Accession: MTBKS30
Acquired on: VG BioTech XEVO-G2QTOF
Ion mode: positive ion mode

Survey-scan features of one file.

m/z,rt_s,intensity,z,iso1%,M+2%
169.084,323,4.6e1,-,-,-
169.089,323,5.8e1,-,-,-
740.370,323,5.7e1,-,-,-
123.081,335,3.7e2,-,-,-
169.085,335,3.4e2,-,-,-
125.096,335,1.0e2,-,-,-
569.248,349,8.0e1,-,-,-
125.096,351,2.4e2,-,-,-
265.160,351,1.3e2,-,-,-
433.234,351,1.1e2,-,-,-
531.191,351,8.0e1,-,-,-
567.228,352,2.3e3,1,25,13
169.085,352,2.0e3,-,-,-
549.222,352,1.4e2,-,-,-
451.247,352,1.2e2,-,-,-
125.100,353,1.4e2,-,-,-
433.253,353,3.9e1,-,-,-
123.080,354,2.8e2,-,-,-
532.207,354,6.9e1,-,-,-
107.083,354,1.3e2,-,-,-
283.172,356,4.5e1,-,-,-
123.082,374,1.2e2,-,-,-
125.097,374,8.3e1,-,-,-
169.085,374,6.2e1,-,-,-
123.079,412,1.3e2,-,-,-
973.529,413,3.4e3,1,64,-
469.258,413,3.0e3,1,19,-
283.169,413,1.8e3,-,-,-
169.086,413,1.1e3,1,13,-
265.160,413,7.0e2,-,-,-
301.180,413,5.1e2,-,-,-
451.252,413,4.8e2,-,-,-
433.236,414,9.8e2,1,37,-
169.084,414,9.5e2,1,16,-
81.067,654,4.3e1,-,-,-
267.269,655,1.1e2,-,-,-
533.257,670,1.3e2,-,-,-
593.271,671,1.4e3,-,-,-
593.288,671,7.9e2,1,53,-
595.276,671,7.5e1,-,-,-
